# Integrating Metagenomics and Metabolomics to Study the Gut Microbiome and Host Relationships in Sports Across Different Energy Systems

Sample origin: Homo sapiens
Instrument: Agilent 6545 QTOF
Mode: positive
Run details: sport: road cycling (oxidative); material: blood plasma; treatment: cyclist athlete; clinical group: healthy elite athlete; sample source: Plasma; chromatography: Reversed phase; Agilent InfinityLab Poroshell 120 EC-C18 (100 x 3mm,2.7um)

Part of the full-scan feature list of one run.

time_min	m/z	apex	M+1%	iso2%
15.10	376.319	1.2e4	36	-
15.12	619.492	1.5e4	47	14
15.13	813.620	2.7e4	-	-
15.13	754.538	2.5e4	41	-
15.13	337.168	2.1e4	-	-
15.13	339.163	8.6e3	-	-
15.15	782.572	4.3e5	-	-
15.15	808.585	2.4e5	44	-
15.15	804.553	9.1e4	44	-
15.15	732.555	8.0e4	44	20
15.15	756.556	6.4e4	46	-
15.15	834.602	6.1e4	48	-
15.15	832.584	5.5e4	-	-
15.15	830.567	4.3e4	45	-
15.15	786.659	3.4e4	-	-
15.15	778.537	1.7e4	44	-
15.15	816.590	1.2e4	50	-
15.15	790.575	1.2e4	53	-
15.15	764.559	1.1e4	47	-
15.15	856.584	1.0e4	57	-
15.15	793.594	1.0e4	-	-
15.15	820.527	8.9e3	66	-
15.20	336.327	1.3e4	25	-
15.38	512.468	1.6e4	31	-
15.40	538.484	1.2e4	40	-
15.43	732.608	1.3e4	-	-
15.45	731.607	1.7e4	-	-
15.46	844.527	9.5e3	57	-
15.48	703.577	3.5e5	40	9
15.50	723.543	3.2e4	45	-
15.51	371.102	1.9e4	32	22
15.51	787.663	1.5e4	-	-
15.53	806.572	5.7e5	49	-
15.53	701.562	3.9e5	42	-
15.55	184.074	4.4e4	-	-
15.56	806.632	5.6e4	-	-
15.61	371.102	1.2e4	-	-
15.69	758.685	1.7e4	-	-
15.81	787.663	1.6e4	-	-
15.83	469.390	2.6e4	34	-
15.89	521.421	2.2e4	40	11
15.89	772.619	1.1e4	-	-
15.91	780.554	5.4e5	45	-
15.91	828.553	8.1e4	48	-
15.91	726.561	1.7e4	-	-
15.91	419.316	1.1e4	-	-
15.91	313.168	8.6e3	-	-
15.92	811.606	1.2e5	-	-
15.92	801.554	7.5e4	53	18
15.92	219.175	3.1e4	17	-
15.94	338.343	5.1e5	24	3
15.94	406.330	4.8e4	27	-
15.94	321.316	1.6e4	21	-
15.94	384.348	1.1e4	36	-
15.94	339.382	1.1e4	-	-
16.04	812.670	1.8e4	-	-
16.04	696.652	9.1e3	52	19
16.09	787.663	1.8e4	-	-
16.09	469.390	8.7e3	36	-
16.11	758.671	1.8e5	-	-
16.12	780.554	7.2e5	46	-
16.12	810.603	2.5e5	-	-
16.12	832.586	7.8e4	49	-
16.12	796.527	6.9e4	44	27
16.12	725.558	3.7e4	-	-
16.12	804.554	3.1e4	-	-
16.12	796.586	3.0e4	45	28
16.12	822.543	1.3e4	-	-
16.12	766.536	1.2e4	51	-
16.12	809.649	1.1e4	-	-
16.12	339.183	9.6e3	-	-
16.12	824.553	9.3e3	-	-
16.14	758.576	1.5e6	-	-
16.14	759.577	1.2e6	-	-
16.14	812.615	6.8e4	-	-
16.14	744.556	3.1e4	49	-
16.14	792.591	1.9e4	-	-
16.16	772.619	1.4e4	-	-
16.16	813.682	1.2e4	-	-
16.19	811.667	3.1e4	-	-
16.24	623.454	1.1e4	62	-
16.25	310.311	1.7e4	22	-
16.25	281.248	8.5e3	-	-
16.27	518.370	1.6e4	27	-
16.27	381.300	1.0e4	-	-
16.29	773.591	1.8e4	54	-
16.30	601.440	1.9e4	71	-
16.34	284.295	9.3e3	-	-
16.35	579.428	2.3e4	58	-
16.37	772.588	3.5e4	-	-
16.37	787.663	1.9e4	-	-
16.39	557.414	1.9e4	69	-
16.39	730.540	1.6e4	-	-
16.44	535.401	1.6e4	66	-
16.44	494.567	1.3e4	47	-
16.49	513.388	1.1e4	60	-
16.50	762.593	5.8e4	-	-
16.50	640.589	4.2e4	47	11
16.50	336.327	1.7e4	28	-
16.52	647.514	1.1e4	40	-
16.54	406.330	1.1e4	-	-
16.54	341.306	9.7e3	-	-
16.54	820.619	8.6e3	-	-
16.55	666.605	1.5e4	47	-
16.55	340.358	1.1e4	22	-
16.57	760.585	7.0e5	36	-
16.57	610.579	9.5e3	44	-
16.59	727.575	9.6e3	-	-
16.60	484.343	1.3e4	34	-
16.62	416.353	1.8e4	29	-
16.62	763.595	1.2e4	-	-
16.63	531.409	2.1e4	32	11
16.63	628.196	1.8e4	49	-
16.63	371.102	1.1e4	36	-
16.67	832.634	1.1e4	59	-
16.68	366.374	1.8e4	29	-
16.72	788.613	7.2e4	-	-
16.72	772.620	1.2e4	-	-
16.73	729.592	4.7e4	-	-
16.80	730.595	2.2e4	-	-
16.80	746.602	1.2e4	48	-
16.82	568.429	1.5e5	43	11
16.82	700.559	1.3e4	-	-
16.85	656.532	1.4e4	40	-
16.87	787.661	2.3e4	-	-
16.88	746.571	2.7e4	44	17
16.88	814.626	1.0e4	45	-
16.90	850.252	5.7e4	82	69
16.90	612.506	1.7e4	35	-
16.90	684.204	9.1e3	63	48
16.92	758.685	1.9e4	-	-
16.92	685.437	1.3e4	52	16
16.93	568.479	1.9e4	40	-
16.93	708.513	1.5e4	53	-
16.93	765.545	1.1e4	-	-
16.95	770.602	2.4e4	-	-
16.96	524.453	1.7e4	44	-
16.96	366.374	1.4e4	28	-
16.96	401.342	1.2e4	-	-
16.98	665.462	3.0e4	21	-
16.98	764.542	2.0e4	-	-
16.98	480.426	1.6e4	25	-
16.98	744.556	1.4e4	-	-
17.00	663.456	2.9e5	-	-
17.00	836.616	2.2e4	-	-
17.00	522.599	2.0e4	44	-
17.00	419.374	1.1e4	-	-
17.01	375.348	1.2e4	-	-
17.01	682.547	9.4e3	50	-
17.05	664.459	1.3e5	-	-
17.05	520.437	7.8e4	33	7
17.05	673.530	1.7e4	50	-
17.06	566.413	8.8e4	45	13
17.06	680.482	3.6e4	47	13
17.06	270.316	1.3e4	-	-
17.06	638.520	1.2e4	37	-
17.06	565.404	1.1e4	-	-
17.08	595.495	1.9e4	34	12
17.08	577.484	1.6e4	37	-
17.11	584.265	5.8e5	-	-
17.11	585.270	4.1e5	26	4
17.11	299.140	3.2e5	21	2
17.11	668.621	6.6e4	46	11
17.11	581.240	5.8e4	52	-
17.11	283.108	5.2e4	21	-
17.11	583.254	3.2e4	-	-
17.11	286.132	3.1e4	21	-
17.11	1042.689	2.3e4	66	45
17.11	607.253	2.1e4	42	-
17.11	603.223	1.7e4	40	-
17.11	241.097	8.7e3	-	-
17.11	1068.702	8.7e3	52	-
17.13	550.468	1.6e4	30	-
17.15	610.185	5.5e4	56	46
17.15	506.442	1.2e4	34	-
17.16	355.070	8.8e3	-	-
17.18	694.635	1.2e4	48	-
17.18	828.554	1.2e4	57	-
17.18	837.621	1.1e4	-	-
17.18	802.538	1.1e4	45	-
17.20	768.592	7.5e4	50	-
17.20	766.576	5.3e4	-	-
17.20	756.556	4.8e4	47	-
17.20	638.609	1.7e4	41	14
17.20	332.332	1.4e4	-	-
17.20	818.606	1.1e4	57	-
17.21	789.618	2.3e4	-	-
17.21	772.620	1.1e4	-	-
17.21	519.403	1.1e4	-	-
17.23	908.508	1.1e4	55	-
17.25	298.348	2.5e4	-	-
17.25	881.481	1.7e4	77	-
17.25	858.497	9.6e3	-	-
17.26	617.476	2.6e4	37	-
17.29	880.479	3.0e4	-	-
17.31	121.051	2.3e4	-	-
17.33	776.233	1.5e4	74	65
17.36	149.024	2.8e5	9	-
17.36	568.429	4.1e4	40	-
17.36	121.029	2.6e4	-	-
